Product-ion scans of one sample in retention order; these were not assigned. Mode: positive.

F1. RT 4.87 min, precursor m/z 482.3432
105.069 ... 137
133.104 ... 137
137.100 ... 142
145.051 ... 234
145.102 ... 146
147.114 ... 292
159.117 ... 173
166.095 ... 142
183.097 ... 142
199.136 ... 133
203.180 ... 124
204.121 ... 142
214.119 ... 142
215.173 ... 133
233.078 ... 146
244.217 ... 119
257.223 ... 119
263.153 ... 119
268.194 ... 119
270.105 ... 119
277.069 ... 142
319.189 ... 124
365.200 ... 142
377.999 ... 133
401.112 ... 146
444.277 ... 155
480.271 ... 159
482.339 ... 1000

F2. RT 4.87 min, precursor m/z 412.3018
85.029 ... 296
103.035 ... 100
103.050 ... 108
109.064 ... 123
127.108 ... 135
149.130 ... 146
151.121 ... 115
171.099 ... 115
183.094 ... 127
191.169 ... 261
221.111 ... 108
230.063 ... 112
231.058 ... 104
233.124 ... 119
240.235 ... 185
245.071 ... 235
251.198 ... 231
253.006 ... 150
257.978 ... 119
265.102 ... 108
274.084 ... 119
307.681 ... 112
314.174 ... 181
318.136 ... 154
319.096 ... 154
323.237 ... 154
393.262 ... 108
412.306 ... 1000

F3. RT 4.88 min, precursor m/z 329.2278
91.051 ... 64
98.984 ... 60
128.915 ... 36
131.054 ... 68
133.093 ... 47
143.039 ... 51
163.081 ... 66
174.991 ... 138
176.990 ... 109
177.089 ... 38
183.100 ... 51
187.036 ... 43
212.110 ... 55
228.131 ... 77
231.055 ... 47
232.859 ... 45
247.086 ... 40
250.097 ... 40
251.210 ... 59
257.153 ... 72
277.225 ... 59
291.108 ... 59
292.902 ... 43
297.143 ... 40
307.157 ... 85
311.135 ... 38
312.229 ... 83
329.229 ... 1000

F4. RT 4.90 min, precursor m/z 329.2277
97.104 ... 116
98.858 ... 84
98.983 ... 1000
116.994 ... 84
122.104 ... 106
143.070 ... 94
150.102 ... 97
165.124 ... 100
169.070 ... 90
174.990 ... 287
176.113 ... 90
176.967 ... 84
176.989 ... 313
177.988 ... 100
185.135 ... 123
200.115 ... 129
223.138 ... 87
226.174 ... 97
250.998 ... 145
252.001 ... 81
252.998 ... 284
254.003 ... 206
255.021 ... 106
299.930 ... 97
311.125 ... 90
312.246 ... 94
327.687 ... 100
329.226 ... 520

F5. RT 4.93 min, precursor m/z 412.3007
91.055 ... 218
101.059 ... 258
129.062 ... 282
133.086 ... 226
135.081 ... 250
147.118 ... 250
157.037 ... 234
158.972 ... 226
172.166 ... 266
190.061 ... 314
197.115 ... 331
201.041 ... 234
201.086 ... 242
231.176 ... 226
240.232 ... 1000
241.236 ... 419
247.061 ... 210
253.222 ... 210
270.083 ... 282
271.194 ... 218
303.133 ... 234
319.186 ... 250
324.204 ... 274
352.006 ... 210
375.268 ... 242
393.219 ... 290
393.298 ... 234
410.290 ... 468

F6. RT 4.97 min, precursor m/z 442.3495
85.029 ... 95
96.090 ... 68
102.094 ... 68
109.108 ... 62
144.106 ... 64
149.111 ... 52
173.095 ... 56
175.087 ... 68
183.106 ... 54
193.157 ... 62
233.033 ... 52
245.234 ... 58
254.164 ... 70
257.071 ... 62
268.162 ... 60
283.142 ... 58
298.141 ... 64
313.166 ... 56
323.223 ... 70
328.038 ... 60
365.271 ... 62
409.231 ... 68
429.118 ... 68
432.189 ... 70
439.318 ... 99
439.924 ... 60
440.328 ... 139
442.352 ... 1000

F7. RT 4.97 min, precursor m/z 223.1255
125.096 ... 106
134.062 ... 168
139.005 ... 130
152.059 ... 48
162.073 ... 159
165.043 ... 149
169.037 ... 87
171.034 ... 115
173.048 ... 101
173.082 ... 202
174.090 ... 221
191.055 ... 178
202.103 ... 711
204.105 ... 144
204.184 ... 139
206.075 ... 101
223.127 ... 1000

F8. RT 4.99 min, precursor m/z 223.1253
98.959 ... 31
133.100 ... 123
134.062 ... 128
135.065 ... 195
141.026 ... 118
145.085 ... 195
149.024 ... 164
153.067 ... 103
154.076 ... 364
166.057 ... 103
174.090 ... 138
182.984 ... 123
187.067 ... 77
191.055 ... 118
194.013 ... 103
195.135 ... 77
202.105 ... 995
207.028 ... 144
213.081 ... 72
214.916 ... 154
217.076 ... 133
223.126 ... 1000

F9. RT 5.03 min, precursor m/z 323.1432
123.037 ... 79
149.099 ... 146
185.940 ... 25
194.012 ... 88
197.051 ... 71
211.128 ... 88
223.085 ... 88
227.061 ... 71
236.131 ... 142
237.112 ... 109
259.153 ... 67
265.115 ... 92
267.074 ... 75
278.094 ... 84
285.065 ... 75
287.015 ... 117
287.147 ... 84
288.170 ... 121
301.101 ... 125
307.189 ... 92
314.997 ... 75
323.147 ... 1000

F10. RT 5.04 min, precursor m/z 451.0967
151.114 ... 217
173.134 ... 171
183.097 ... 178
187.085 ... 270
199.122 ... 178
205.084 ... 257
205.124 ... 191
215.059 ... 211
225.136 ... 243
233.121 ... 230
240.232 ... 375
250.160 ... 184
265.121 ... 184
283.031 ... 197
307.152 ... 171
329.124 ... 211
344.070 ... 191
391.258 ... 230
407.213 ... 217
407.286 ... 178
415.323 ... 184
433.233 ... 243
449.188 ... 211
449.215 ... 178
449.260 ... 441
449.286 ... 276
449.291 ... 309
451.103 ... 1000

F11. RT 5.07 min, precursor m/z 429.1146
99.084 ... 451
133.068 ... 968
160.142 ... 500
208.205 ... 451
224.145 ... 597
237.078 ... 823
240.229 ... 580
247.866 ... 484
250.141 ... 435
261.119 ... 500
266.115 ... 532
268.270 ... 468
270.080 ... 597
279.126 ... 516
293.056 ... 435
297.138 ... 758
299.114 ... 661
305.172 ... 484
318.186 ... 484
375.271 ... 564
385.086 ... 1000
386.094 ... 451
387.236 ... 887
388.226 ... 500
393.257 ... 516
410.310 ... 564
426.670 ... 484
429.118 ... 1000

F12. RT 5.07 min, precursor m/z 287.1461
87.098 ... 87
113.060 ... 1000
114.064 ... 91
131.068 ... 76
165.122 ... 76
179.139 ... 83
200.036 ... 87
200.090 ... 87
201.040 ... 64
212.203 ... 144
213.107 ... 53
219.052 ... 68
227.052 ... 61
236.769 ... 83
244.090 ... 114
250.188 ... 83
251.166 ... 38
263.150 ... 102
264.930 ... 114
266.163 ... 114
268.074 ... 140
269.200 ... 136
269.298 ... 99
270.201 ... 80
271.184 ... 53
285.201 ... 87
285.280 ... 91
287.147 ... 125

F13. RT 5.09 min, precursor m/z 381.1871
105.079 ... 134
133.095 ... 95
135.118 ... 82
147.114 ... 104
161.093 ... 117
191.020 ... 87
195.063 ... 91
199.136 ... 104
203.081 ... 95
207.103 ... 130
221.185 ... 108
281.091 ... 100
303.154 ... 147
309.168 ... 117
310.167 ... 87
311.013 ... 130
321.131 ... 95
321.198 ... 143
323.820 ... 87
327.234 ... 91
333.103 ... 125
336.178 ... 160
337.102 ... 91
362.238 ... 113
364.238 ... 87
379.161 ... 87
379.206 ... 117
381.189 ... 1000

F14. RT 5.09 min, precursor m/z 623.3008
105.071 ... 150
129.083 ... 159
195.096 ... 159
221.156 ... 155
234.958 ... 135
250.160 ... 140
263.183 ... 159
306.139 ... 135
307.224 ... 130
312.180 ... 140
327.208 ... 126
329.157 ... 130
331.201 ... 145
352.125 ... 159
363.209 ... 126
413.977 ... 130
421.274 ... 135
435.132 ... 150
435.206 ... 256
482.539 ... 155
529.309 ... 140
538.373 ... 130
541.288 ... 145
567.227 ... 155
620.679 ... 130
621.283 ... 290
621.416 ... 875
623.302 ... 1000

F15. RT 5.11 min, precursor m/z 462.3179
84.090 ... 167
89.057 ... 152
106.072 ... 141
109.062 ... 162
121.072 ... 152
133.102 ... 147
160.119 ... 152
167.106 ... 141
171.116 ... 152
172.114 ... 188
207.109 ... 147
215.148 ... 152
227.134 ... 330
228.107 ... 157
242.078 ... 199
247.127 ... 178
259.067 ... 147
267.155 ... 147
274.117 ... 188
328.994 ... 152
346.216 ... 152
347.188 ... 147
403.251 ... 377
405.254 ... 173
434.809 ... 162
445.326 ... 157
460.231 ... 215
462.321 ... 1000

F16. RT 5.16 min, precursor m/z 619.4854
125.109 ... 68
129.094 ... 66
171.110 ... 66
209.076 ... 74
211.088 ... 70
223.133 ... 64
224.921 ... 68
227.125 ... 93
229.164 ... 68
240.231 ... 1000
241.234 ... 316
253.193 ... 85
258.167 ... 70
309.137 ... 74
337.103 ... 146
365.163 ... 76
380.266 ... 353
380.765 ... 93
381.263 ... 119
414.318 ... 76
429.262 ... 66
465.234 ... 81
501.284 ... 76
599.380 ... 68
605.282 ... 68
616.347 ... 70
617.380 ... 72
619.490 ... 750

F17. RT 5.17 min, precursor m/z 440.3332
85.090 ... 222
86.029 ... 169
95.085 ... 153
99.032 ... 153
125.096 ... 143
143.077 ... 159
145.097 ... 143
165.063 ... 180
179.075 ... 175
195.096 ... 175
217.082 ... 206
220.106 ... 148
231.125 ... 212
240.230 ... 275
241.245 ... 185
259.160 ... 169
279.236 ... 180
283.109 ... 185
291.170 ... 143
291.195 ... 143
307.186 ... 143
338.299 ... 243
412.176 ... 164
423.277 ... 159
428.371 ... 175
438.199 ... 757
438.320 ... 873
440.338 ... 1000

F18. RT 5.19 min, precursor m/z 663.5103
117.091 ... 122
123.039 ... 212
170.118 ... 114
171.117 ... 139
175.095 ... 118
185.129 ... 151
196.157 ... 143
214.140 ... 155
221.120 ... 131
229.125 ... 155
240.232 ... 751
242.252 ... 151
244.174 ... 127
247.136 ... 114
251.122 ... 118
361.148 ... 122
373.237 ... 122
409.230 ... 139
424.288 ... 343
424.353 ... 122
437.189 ... 326
439.188 ... 135
501.257 ... 118
508.210 ... 135
520.722 ... 131
649.371 ... 135
661.405 ... 122
663.509 ... 1000

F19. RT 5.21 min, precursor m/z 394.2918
85.027 ... 97
93.069 ... 70
101.060 ... 79
123.112 ... 103
126.048 ... 79
159.117 ... 82
168.142 ... 79
189.093 ... 70
191.174 ... 73
192.186 ... 85
201.150 ... 97
223.094 ... 100
234.074 ... 103
240.237 ... 176
241.236 ... 76
268.259 ... 103
280.147 ... 85
281.232 ... 97
333.206 ... 146
334.223 ... 136
335.240 ... 109
336.313 ... 158
340.173 ... 73
357.173 ... 76
357.256 ... 91
392.192 ... 79
392.278 ... 146
394.293 ... 1000

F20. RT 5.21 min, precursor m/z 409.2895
109.104 ... 204
123.037 ... 269
123.081 ... 370
128.096 ... 213
151.075 ... 278
161.139 ... 306
171.078 ... 241
193.176 ... 333
215.190 ... 269
223.109 ... 389
233.191 ... 213
235.150 ... 259
240.230 ... 1000
261.174 ... 296
276.099 ... 259
278.068 ... 231
285.146 ... 306
307.898 ... 204
325.180 ... 222
351.169 ... 315
363.957 ... 213
365.223 ... 204
373.175 ... 231
375.182 ... 259
389.236 ... 213
398.727 ... 213
407.229 ... 231
407.266 ... 287

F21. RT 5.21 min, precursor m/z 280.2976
107.081 ... 309
141.092 ... 255
161.068 ... 209
173.129 ... 191
184.937 ... 164
215.009 ... 209
217.087 ... 318
229.013 ... 100
239.205 ... 91
240.053 ... 318
241.233 ... 345
263.154 ... 127
280.300 ... 1000

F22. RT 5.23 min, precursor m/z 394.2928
107.083 ... 83
109.097 ... 102
143.050 ... 140
145.015 ... 105
153.089 ... 102
159.085 ... 98
173.131 ... 102
191.157 ... 121
192.183 ... 105
195.037 ... 105
221.063 ... 92
227.127 ... 111
231.127 ... 86
233.032 ... 83
240.228 ... 181
247.092 ... 102
268.256 ... 140
285.051 ... 89
297.153 ... 86
303.150 ... 83
333.207 ... 222
335.300 ... 143
342.247 ... 89
351.206 ... 83
357.240 ... 140
359.306 ... 92
380.189 ... 92
394.297 ... 1000

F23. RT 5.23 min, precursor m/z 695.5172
133.088 ... 135
161.098 ... 197
183.176 ... 144
213.119 ... 215
240.231 ... 1000
241.231 ... 561
283.141 ... 130
291.156 ... 152
310.208 ... 175
358.231 ... 135
360.133 ... 166
361.272 ... 144
365.139 ... 144
380.706 ... 135
423.172 ... 139
438.281 ... 193
439.279 ... 135
449.721 ... 157
456.290 ... 318
457.294 ... 139
463.328 ... 135
469.154 ... 152
478.283 ... 139
552.057 ... 157
589.728 ... 170
600.962 ... 139
693.426 ... 152
695.518 ... 856

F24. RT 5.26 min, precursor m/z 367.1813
85.028 ... 969
99.044 ... 176
115.112 ... 740
121.100 ... 251
123.114 ... 141
125.131 ... 137
135.113 ... 150
139.054 ... 137
144.100 ... 128
147.079 ... 203
147.121 ... 141
159.137 ... 154
165.047 ... 930
166.049 ... 128
167.111 ... 128
173.153 ... 167
174.157 ... 278
191.178 ... 207
209.191 ... 273
212.142 ... 172
240.230 ... 1000
241.236 ... 189
249.143 ... 137
311.218 ... 251
315.131 ... 141
365.134 ... 176
365.284 ... 251
367.186 ... 952

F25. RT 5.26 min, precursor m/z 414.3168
95.078 ... 213
97.102 ... 220
109.100 ... 193
111.078 ... 213
111.099 ... 247
114.087 ... 207
123.121 ... 213
127.041 ... 200
135.078 ... 240
139.112 ... 213
175.152 ... 207
189.095 ... 193
203.101 ... 213
214.084 ... 207
228.137 ... 213
240.247 ... 293
248.079 ... 187
285.068 ... 260
315.050 ... 240
323.225 ... 260
335.218 ... 207
357.128 ... 267
359.212 ... 260
359.325 ... 207
390.187 ... 187
405.724 ... 240
412.309 ... 653
414.319 ... 1000

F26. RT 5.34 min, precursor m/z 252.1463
134.053 ... 113
135.060 ... 103
141.085 ... 93
145.075 ... 127
151.075 ... 87
154.075 ... 150
173.049 ... 90
174.089 ... 207
175.091 ... 113
179.136 ... 80
183.097 ... 100
191.058 ... 103
196.087 ... 90
198.917 ... 67
203.112 ... 160
204.110 ... 97
209.069 ... 140
222.119 ... 110
223.094 ... 97
227.960 ... 77
229.079 ... 70
231.087 ... 83
231.123 ... 410
232.131 ... 127
233.157 ... 107
234.943 ... 100
249.103 ... 73
252.148 ... 1000

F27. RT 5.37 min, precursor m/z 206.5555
99.060 ... 75
105.033 ... 1000
106.039 ... 48
160.988 ... 182
161.994 ... 53
165.988 ... 40
179.002 ... 127
194.985 ... 57
195.048 ... 77
195.962 ... 51
197.010 ... 209
198.025 ... 97
200.978 ... 57
204.055 ... 55

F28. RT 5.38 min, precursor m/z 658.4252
109.102 ... 44
133.083 ... 55
227.123 ... 44
239.131 ... 341
243.251 ... 51
257.143 ... 124
275.152 ... 208
276.262 ... 55
278.280 ... 92
279.288 ... 62
290.284 ... 43
293.168 ... 55
306.283 ... 53
308.295 ... 396
309.293 ... 164
310.312 ... 67
326.302 ... 303
334.090 ... 66
337.105 ... 55
338.111 ... 60
344.316 ... 1000
345.320 ... 158
346.318 ... 64
347.119 ... 152
365.130 ... 144
383.137 ... 144
553.248 ... 78
649.343 ... 42

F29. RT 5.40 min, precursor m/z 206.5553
105.034 ... 1000
105.061 ... 97
106.037 ... 71
108.954 ... 93
160.989 ... 197
162.984 ... 86
165.994 ... 130
178.999 ... 532
184.001 ... 104
186.036 ... 89
195.048 ... 234
197.014 ... 327
198.047 ... 112
198.078 ... 78

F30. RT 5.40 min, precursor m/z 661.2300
149.058 ... 44
239.132 ... 217
240.141 ... 35
249.056 ... 30
257.141 ... 179
275.152 ... 260
276.154 ... 60
293.167 ... 47
294.160 ... 33
308.292 ... 69
309.291 ... 63
344.312 ... 106
345.316 ... 36
346.352 ... 36
347.120 ... 192
348.135 ... 28
348.194 ... 31
365.058 ... 32
365.129 ... 128
366.129 ... 69
371.082 ... 38
383.140 ... 186
384.144 ... 60
385.138 ... 34
389.089 ... 32
480.206 ... 29
553.247 ... 74
661.236 ... 1000

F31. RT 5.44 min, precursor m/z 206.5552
105.032 ... 1000
105.053 ... 71
105.858 ... 107
106.034 ... 221
114.916 ... 43
160.987 ... 386
161.989 ... 71
179.000 ... 207
186.040 ... 200
195.048 ... 421
197.012 ... 379
198.016 ... 286
204.053 ... 257

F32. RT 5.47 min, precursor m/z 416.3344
85.028 ... 113
100.075 ... 55
110.111 ... 58
113.060 ... 60
119.071 ... 62
141.094 ... 76
144.097 ... 65
145.053 ... 58
146.050 ... 55
154.160 ... 67
191.014 ... 69
204.124 ... 74
207.050 ... 60
211.137 ... 62
217.096 ... 76
229.133 ... 79
243.116 ... 81
245.136 ... 72
267.054 ... 72
308.121 ... 76
327.154 ... 58
339.241 ... 132
355.251 ... 53
369.264 ... 65
373.224 ... 62
398.265 ... 76
414.693 ... 55
416.335 ... 1000

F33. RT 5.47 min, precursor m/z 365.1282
123.046 ... 229
127.112 ... 205
157.116 ... 221
170.071 ... 303
179.037 ... 295
219.069 ... 188
237.111 ... 394
239.131 ... 246
240.224 ... 312
241.130 ... 205
241.234 ... 197
245.045 ... 180
257.142 ... 221
275.149 ... 484
277.184 ... 188
278.104 ... 229
282.093 ... 213
283.168 ... 287
293.160 ... 279
319.177 ... 229
320.192 ... 344
332.143 ... 287
344.154 ... 221
348.174 ... 188
353.172 ... 197
355.177 ... 180
363.213 ... 213
365.133 ... 1000

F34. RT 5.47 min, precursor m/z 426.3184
99.042 ... 221
103.029 ... 276
107.085 ... 255
124.059 ... 159
133.100 ... 276
135.078 ... 166
149.125 ... 152
183.175 ... 214
191.178 ... 166
195.108 ... 228
207.033 ... 166
209.181 ... 207
213.119 ... 221
221.090 ... 186
225.090 ... 186
240.227 ... 234
263.121 ... 152
299.899 ... 214
343.180 ... 193
346.163 ... 166
355.211 ... 159
369.145 ... 179
377.201 ... 159
402.133 ... 159
406.128 ... 186
409.301 ... 172
411.266 ... 207
426.320 ... 1000

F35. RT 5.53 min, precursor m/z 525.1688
123.081 ... 40
133.081 ... 57
133.100 ... 43
143.105 ... 42
155.109 ... 49
163.020 ... 57
216.167 ... 49
218.139 ... 42
233.078 ... 40
249.187 ... 42
263.237 ... 40
273.141 ... 42
275.067 ... 43
277.075 ... 48
280.197 ... 45
291.197 ... 43
295.183 ... 43
312.243 ... 42
338.101 ... 42
385.188 ... 43
386.173 ... 54
401.124 ... 54
481.284 ... 42
507.307 ... 43
522.786 ... 54
523.288 ... 96
523.317 ... 42
525.172 ... 1000

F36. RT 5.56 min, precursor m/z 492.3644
121.026 ... 171
135.118 ... 155
139.039 ... 188
169.101 ... 177
171.114 ... 160
185.013 ... 182
193.123 ... 177
196.123 ... 171
200.154 ... 177
207.097 ... 182
209.116 ... 182
224.133 ... 171
224.983 ... 171
244.068 ... 182
246.154 ... 182
289.127 ... 177
295.241 ... 166
320.168 ... 160
321.120 ... 182
344.702 ... 166
402.169 ... 166
420.170 ... 243
421.163 ... 166
432.274 ... 160
471.353 ... 177
489.337 ... 182
490.347 ... 171
492.367 ... 1000

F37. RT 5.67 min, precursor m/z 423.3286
95.924 ... 54
99.121 ... 67
101.094 ... 117
115.111 ... 630
116.116 ... 210
117.093 ... 140
133.084 ... 63
139.082 ... 63
147.114 ... 60
157.122 ... 60
172.906 ... 54
173.153 ... 1000
174.158 ... 201
175.131 ... 147
191.136 ... 56
193.142 ... 56
207.100 ... 60
231.195 ... 156
232.198 ... 88
233.173 ... 60
247.173 ... 63
251.186 ... 128
252.195 ... 98
283.168 ... 60
309.224 ... 61
335.145 ... 65
421.253 ... 88
423.331 ... 350

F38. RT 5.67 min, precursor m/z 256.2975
83.083 ... 115
95.085 ... 100
117.091 ... 45
121.101 ... 138
142.133 ... 119
164.153 ... 86
180.017 ... 22
181.127 ... 108
189.008 ... 119
221.084 ... 82
237.234 ... 89
239.075 ... 97
252.816 ... 22
256.299 ... 1000

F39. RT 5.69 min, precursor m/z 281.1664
83.087 ... 56
95.042 ... 59
99.034 ... 72
113.056 ... 65
118.071 ... 65
123.030 ... 56
133.068 ... 79
134.064 ... 52
161.138 ... 61
163.071 ... 56
171.078 ... 61
171.120 ... 65
174.088 ... 77
191.059 ... 56
202.098 ... 86
203.110 ... 135
212.073 ... 61
231.090 ... 79
232.094 ... 59
244.192 ... 54
249.099 ... 192
260.145 ... 135
263.123 ... 61
263.189 ... 79
264.256 ... 54
267.106 ... 74
274.104 ... 54
281.170 ... 1000

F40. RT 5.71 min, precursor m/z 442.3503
83.086 ... 97
85.027 ... 123
86.033 ... 100
89.061 ... 120
95.085 ... 103
97.101 ... 103
111.042 ... 133
119.082 ... 103
124.075 ... 103
133.088 ... 100
177.110 ... 130
194.109 ... 117
231.200 ... 90
233.157 ... 90
249.870 ... 127
312.140 ... 107
313.154 ... 100
321.130 ... 103
368.698 ... 93
386.740 ... 107
404.232 ... 100
418.237 ... 110
420.472 ... 113
423.338 ... 260
425.239 ... 143
432.191 ... 160
440.373 ... 97
442.352 ... 1000

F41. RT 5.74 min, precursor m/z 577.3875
87.044 ... 69
168.111 ... 69
183.099 ... 74
228.127 ... 64
245.145 ... 74
261.115 ... 64
281.154 ... 64
305.171 ... 98
323.221 ... 69
332.187 ... 81
338.115 ... 64
341.267 ... 71
345.204 ... 64
385.195 ... 67
396.121 ... 67
409.200 ... 64
430.226 ... 95
436.299 ... 86
437.260 ... 71
442.288 ... 79
465.748 ... 69
482.175 ... 69
506.284 ... 64
507.337 ... 62
531.192 ... 62
567.382 ... 86
574.339 ... 95
577.388 ... 1000

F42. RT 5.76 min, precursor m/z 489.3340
99.049 ... 129
111.082 ... 132
115.072 ... 96
147.039 ... 107
163.072 ... 125
191.058 ... 140
209.119 ... 103
211.134 ... 118
229.139 ... 121
237.121 ... 114
239.146 ... 118
240.231 ... 99
243.207 ... 121
245.064 ... 114
245.142 ... 99
256.215 ... 107
260.157 ... 110
261.118 ... 125
271.944 ... 129
300.810 ... 125
301.204 ... 107
368.201 ... 132
392.235 ... 110
458.458 ... 103
463.473 ... 103
469.366 ... 103
487.068 ... 103
489.339 ... 1000

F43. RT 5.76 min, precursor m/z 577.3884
91.075 ... 103
95.083 ... 110
99.080 ... 110
133.091 ... 117
155.106 ... 223
171.114 ... 149
175.115 ... 106
187.039 ... 106
275.123 ... 121
295.138 ... 110
309.206 ... 117
320.146 ... 103
321.137 ... 110
331.186 ... 99
337.109 ... 103
345.219 ... 99
364.679 ... 117
376.169 ... 103
393.186 ... 103
404.144 ... 128
419.215 ... 145
424.184 ... 96
427.142 ... 106
433.218 ... 99
445.276 ... 131
474.761 ... 110
538.834 ... 96
577.392 ... 1000

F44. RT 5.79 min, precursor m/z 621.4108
91.074 ... 203
157.092 ... 186
170.116 ... 198
190.165 ... 175
195.132 ... 175
239.160 ... 192
248.933 ... 175
282.315 ... 209
304.692 ... 169
314.069 ... 186
337.105 ... 424
338.161 ... 198
351.034 ... 181
353.091 ... 198
362.299 ... 192
366.145 ... 198
420.494 ... 169
449.207 ... 175
452.268 ... 169
457.403 ... 215
483.257 ... 181
510.331 ... 220
542.383 ... 192
555.240 ... 181
615.417 ... 203
619.349 ... 367
619.381 ... 215
621.416 ... 1000

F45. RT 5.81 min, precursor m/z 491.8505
89.059 ... 51
121.090 ... 30
133.087 ... 109
136.918 ... 31
190.142 ... 44
234.166 ... 34
247.133 ... 39
255.213 ... 33
282.313 ... 97
283.171 ... 50
283.334 ... 30
293.203 ... 42
296.270 ... 52
304.684 ... 48
322.215 ... 58
326.703 ... 31
337.948 ... 32
351.712 ... 34
366.250 ... 39
374.331 ... 46
379.737 ... 42
424.811 ... 33
476.314 ... 40
480.861 ... 42
481.877 ... 36
489.339 ... 120
490.344 ... 96
491.856 ... 1000

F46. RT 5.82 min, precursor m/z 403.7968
81.072 ... 284
87.047 ... 206
99.044 ... 241
99.081 ... 383
166.004 ... 199
175.032 ... 248
179.105 ... 319
181.085 ... 227
227.122 ... 184
234.166 ... 184
246.226 ... 369
256.089 ... 199
282.316 ... 454
283.327 ... 199
284.320 ... 206
318.887 ... 206
326.352 ... 184
347.177 ... 206
361.319 ... 199
366.180 ... 184
366.276 ... 234
385.271 ... 192
387.240 ... 199
394.148 ... 192
396.786 ... 192
401.288 ... 1000
401.368 ... 241
402.294 ... 560

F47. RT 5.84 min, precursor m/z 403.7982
89.060 ... 93
91.053 ... 84
113.060 ... 90
129.155 ... 87
174.068 ... 105
190.146 ... 81
204.079 ... 81
223.133 ... 149
235.175 ... 84
255.232 ... 111
258.148 ... 99
267.276 ... 124
282.261 ... 84
282.314 ... 149
291.684 ... 84
301.343 ... 87
307.172 ... 93
312.134 ... 84
317.175 ... 99
319.207 ... 124
321.124 ... 87
369.221 ... 93
377.249 ... 102
388.777 ... 115
397.738 ... 90
401.287 ... 347
402.293 ... 217
403.804 ... 1000

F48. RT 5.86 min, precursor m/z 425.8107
83.085 ... 50
85.051 ... 60
89.063 ... 105
93.070 ... 52
98.133 ... 49
103.076 ... 47
137.104 ... 57
151.114 ... 63
173.111 ... 63
175.145 ... 53
179.147 ... 47
190.149 ... 72
219.208 ... 50
268.305 ... 55
282.320 ... 88
296.763 ... 49
298.205 ... 57
314.192 ... 49
348.120 ... 74
359.197 ... 53
364.151 ... 52
385.110 ... 50
396.123 ... 49
397.174 ... 53
405.157 ... 57
410.274 ... 61
424.290 ... 99
425.815 ... 1000

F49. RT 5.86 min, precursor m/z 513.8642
127.075 ... 57
133.079 ... 61
177.109 ... 52
216.155 ... 54
243.126 ... 59
259.089 ... 66
273.751 ... 64
278.198 ... 57
282.315 ... 76
304.681 ... 54
327.266 ... 56
350.118 ... 52
360.321 ... 57
385.231 ... 51
401.741 ... 89
414.391 ... 57
419.221 ... 54
446.345 ... 57
475.261 ... 52
482.163 ... 51
488.974 ... 54
495.336 ... 57
496.223 ... 51
500.829 ... 52
502.886 ... 61
502.926 ... 51
512.218 ... 54
513.867 ... 1000

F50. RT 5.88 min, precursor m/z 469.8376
84.075 ... 68
85.097 ... 72
89.059 ... 74
105.038 ... 79
107.075 ... 74
166.142 ... 79
177.119 ... 65
255.155 ... 65
272.158 ... 70
282.090 ... 63
282.313 ... 88
283.168 ... 74
283.318 ... 74
299.207 ... 61
313.211 ... 63
321.129 ... 81
345.153 ... 65
359.337 ... 88
366.252 ... 97
376.212 ... 74
389.338 ... 77
405.239 ... 65
432.763 ... 83
453.339 ... 65
458.425 ... 79
459.355 ... 65
467.858 ... 95
469.842 ... 1000

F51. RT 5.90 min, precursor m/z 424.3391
85.029 ... 69
85.101 ... 63
89.057 ... 54
94.074 ... 49
102.090 ... 49
133.082 ... 48
144.098 ... 51
205.016 ... 56
223.100 ... 51
242.286 ... 46
245.161 ... 59
254.878 ... 46
255.152 ... 61
260.241 ... 63
262.113 ... 53
263.196 ... 48
264.247 ... 48
293.223 ... 49
303.105 ... 53
308.916 ... 76
322.320 ... 58
357.177 ... 49
365.138 ... 48
404.814 ... 46
405.159 ... 73
405.255 ... 48
422.722 ... 51
424.341 ... 1000

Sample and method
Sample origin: Homo sapiens
MS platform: maXis
Sample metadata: clinical group: healthy; method: reverse phase C18, positive ESI, Maxis Impact II; time: Week 4; material: skin swab, armpit
Data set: Lululemon clothes study
